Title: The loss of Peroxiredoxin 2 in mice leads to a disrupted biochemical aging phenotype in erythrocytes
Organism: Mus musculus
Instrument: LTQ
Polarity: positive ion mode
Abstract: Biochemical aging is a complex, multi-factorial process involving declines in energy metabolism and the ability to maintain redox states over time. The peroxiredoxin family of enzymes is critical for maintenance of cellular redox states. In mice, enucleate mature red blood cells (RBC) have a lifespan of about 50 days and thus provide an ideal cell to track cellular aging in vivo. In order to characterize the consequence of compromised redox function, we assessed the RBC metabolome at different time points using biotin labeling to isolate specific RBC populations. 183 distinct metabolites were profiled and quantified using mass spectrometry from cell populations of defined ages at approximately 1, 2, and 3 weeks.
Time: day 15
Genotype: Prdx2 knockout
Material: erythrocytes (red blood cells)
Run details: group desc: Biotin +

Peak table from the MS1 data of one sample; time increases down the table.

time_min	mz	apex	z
4.58	563.3	1.3e4	1
4.58	287.3	1.0e4	-
4.58	432.4	9.5e3	-
4.58	367.2	9.3e3	-
4.58	370.2	8.4e3	-
4.58	624.7	7.9e3	-
4.58	439.2	7.5e3	-
4.58	553.3	7.3e3	-
4.58	572.2	7.0e3	-
4.58	316.2	5.6e4	-
4.58	574.2	1.8e4	1
4.58	238.2	1.2e4	-
4.58	385.3	1.2e4	-
4.58	557.4	1.2e4	-
4.58	576.3	1.2e4	-
4.58	758.1	1.1e4	-
4.59	373.1	3.9e4	-
4.59	372.1	2.7e4	-
4.59	573.0	2.6e4	-
4.59	393.2	2.0e4	-
4.59	371.1	1.9e4	-
4.59	375.2	1.4e4	-
4.59	577.4	1.1e4	-
4.59	456.9	1.0e4	-
4.59	469.0	8.8e3	-
4.59	468.1	7.6e3	-
4.59	456.0	7.2e3	-
4.60	583.9	3.4e4	-
4.60	374.1	2.4e4	-
4.60	579.5	1.8e4	1
4.60	466.2	1.4e4	-
4.60	293.2	1.3e4	-
4.60	326.3	1.2e4	-
4.60	467.1	1.2e4	-
4.60	458.0	1.1e4	-
4.60	566.9	9.7e3	-
4.60	376.9	8.8e3	-
4.60	483.3	7.8e3	-
4.60	568.2	7.6e3	-
4.61	284.2	3.4e4	-
4.61	585.0	2.7e4	1
4.61	285.2	1.9e4	-
4.61	288.1	1.7e4	-
4.61	327.1	1.7e4	-
4.61	536.2	1.5e4	1
4.61	587.3	1.2e4	-
4.61	786.8	7.1e3	-
4.61	595.0	3.7e4	-
4.61	312.2	2.1e4	-
4.61	587.8	1.1e4	-
4.61	787.5	1.1e4	-
4.61	519.3	9.2e3	-
4.61	406.2	9.0e3	-
4.61	423.2	8.6e3	-
4.62	337.2	7.0e4	-
4.62	338.2	3.6e4	-
4.62	317.2	2.5e4	-
4.62	597.3	2.3e4	1
4.62	339.2	1.7e4	-
4.62	345.1	1.6e4	-
4.62	643.8	1.5e4	-
4.62	607.5	1.4e4	-
4.62	346.1	1.4e4	-
4.62	399.2	1.2e4	-
4.62	415.9	1.1e4	-
4.62	593.2	1.0e4	-
4.62	318.2	9.9e3	-
4.62	414.1	9.7e3	-
4.62	594.4	8.8e3	-
4.62	600.0	8.1e3	-
4.62	767.0	7.9e3	-
4.62	422.0	7.6e3	-
4.62	679.0	7.2e3	-
4.63	269.2	6.7e4	-
4.63	329.3	4.9e4	-
4.63	606.0	4.2e4	1
4.63	270.2	3.9e4	-
4.63	418.3	3.6e4	-
4.63	411.1	3.4e4	-
4.63	261.1	2.2e4	-
4.63	413.5	1.7e4	-
4.63	398.2	1.4e4	-
4.63	420.1	1.3e4	-
4.63	609.7	1.1e4	-
4.63	303.1	1.1e4	-
4.63	361.2	1.0e4	-
4.63	447.2	8.3e3	-
4.63	421.3	7.7e3	-
4.63	362.5	7.4e3	-
4.63	177.0	4.2e4	-
4.63	322.2	1.7e4	-
4.63	620.4	1.4e4	-
4.63	266.2	1.2e4	-
4.63	360.1	1.1e4	-
4.63	612.4	9.9e3	1
4.63	442.3	7.2e3	-
4.64	207.0	4.2e4	-
4.64	610.7	1.2e4	-
4.64	621.2	9.8e3	-
4.64	353.1	9.8e3	-
